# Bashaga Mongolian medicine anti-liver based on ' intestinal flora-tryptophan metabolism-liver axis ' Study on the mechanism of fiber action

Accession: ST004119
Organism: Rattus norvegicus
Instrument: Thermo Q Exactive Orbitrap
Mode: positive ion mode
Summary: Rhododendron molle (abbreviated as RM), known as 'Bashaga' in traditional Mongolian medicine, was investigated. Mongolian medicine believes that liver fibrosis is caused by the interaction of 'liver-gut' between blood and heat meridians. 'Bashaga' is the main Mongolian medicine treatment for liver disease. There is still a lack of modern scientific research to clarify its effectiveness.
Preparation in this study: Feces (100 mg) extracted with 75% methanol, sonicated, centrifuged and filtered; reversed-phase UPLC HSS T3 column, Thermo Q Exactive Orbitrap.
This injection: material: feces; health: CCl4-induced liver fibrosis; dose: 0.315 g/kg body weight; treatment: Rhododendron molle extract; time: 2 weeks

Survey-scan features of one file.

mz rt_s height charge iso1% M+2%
425.2739 294 6.6e5 - - -
361.2847 294 4.4e5 - - -
447.2564 294 4.1e5 - - -
203.1066 294 2.9e5 - - -
491.3732 294 2.3e5 - - -
209.1173 294 2.0e5 - - -
352.2957 296 1.0e6 - - -
621.2301 296 5.8e5 - - -
289.1797 296 3.9e5 - - -
271.1151 296 3.4e5 - - -
197.0810 296 3.2e5 - - -
313.2160 296 3.1e5 - - -
357.1694 296 2.8e5 - - -
591.2196 298 6.2e5 1 33 -
569.2382 298 4.6e5 - - -
460.3273 298 3.2e5 - - -
597.2326 298 2.9e5 - - -
323.2579 298 2.8e5 - - -
375.2798 298 2.7e5 - - -
630.3325 298 2.4e5 - - -
191.0703 298 1.9e5 - - -
431.2788 300 6.2e5 - - -
468.3146 300 5.8e5 - - -
383.3268 300 4.5e5 - - -
314.3052 300 2.9e5 - - -
263.1641 300 2.1e5 - - -
242.2842 302 2.5e6 - - -
388.3208 302 1.5e6 - - -
288.2896 302 1.0e6 - - -
413.2685 302 4.6e5 - - -
593.2355 302 3.8e5 - - -
263.2005 302 2.7e5 - - -
389.1958 305 2.0e6 - - -
378.3114 305 1.9e6 - - -
363.2527 305 1.1e6 - - -
251.2005 305 9.2e5 - - -
269.2111 305 9.1e5 - - -
544.3687 305 7.3e5 1 33 -
163.0390 305 7.2e5 - - -
110.5221 305 6.2e5 - - -
345.2423 305 6.0e5 - - -
102.0918 305 3.4e5 - - -
184.0030 305 3.3e5 - - -
861.3294 305 3.1e5 - - -
199.9879 305 3.1e5 - - -
399.2894 305 3.0e5 - - -
723.3755 305 2.9e5 - - -
235.1329 305 2.8e5 - - -
433.2954 305 2.8e5 - - -
162.0550 305 2.6e5 - - -
527.3417 305 2.5e5 - - -
549.3241 305 2.5e5 - - -
718.4209 305 2.4e5 - - -
339.2527 305 2.1e5 - - -
331.1900 305 2.0e5 - - -
233.1899 305 2.0e5 - - -
345.0869 307 1.0e6 - - -
293.1858 307 1.0e6 - - -
456.2804 307 9.0e5 - - -
422.2436 307 8.6e5 - - -
480.3526 307 8.2e5 1 33 -
444.2256 307 7.9e5 - - -
256.2634 307 5.1e5 - - -
339.2318 307 4.9e5 - - -
461.2355 307 4.2e5 - - -
109.5220 307 3.4e5 - - -
500.3219 307 2.7e5 - - -
446.2973 307 2.1e5 - - -
381.2255 307 2.0e5 - - -
489.3576 309 1.3e6 1 28 -
316.2846 309 8.8e5 - - -
165.0911 309 7.3e5 - - -
137.0234 309 7.2e5 - - -
435.3255 309 5.6e5 - - -
359.2579 309 4.8e5 - - -
385.2735 309 4.6e5 - - -
354.1907 309 4.4e5 - - -
341.2473 309 3.9e5 - - -
422.3132 309 3.1e5 - - -
667.2363 309 3.0e5 - - -
803.3207 309 3.0e5 1 63 -
464.3200 311 9.6e5 1 39 -
445.2558 311 8.1e5 - - -
457.3660 311 8.0e5 - - -
382.3313 311 4.5e5 - - -
502.3234 311 2.8e5 - - -
367.2630 311 2.7e5 - - -
475.3780 311 2.7e5 - - -
378.2309 311 2.6e5 - - -
421.3456 311 2.3e5 - - -
614.3742 311 2.1e5 - - -
319.1900 311 2.0e5 - - -
413.3735 313 2.5e6 1 29 -
459.3482 313 1.1e6 1 33 -
405.3110 313 6.8e5 - - -
110.5221 313 5.9e5 - - -
382.2220 313 4.9e5 - - -
231.1744 313 2.6e5 - - -
440.3601 313 2.2e5 - - -
475.3417 316 2.1e6 1 30 -
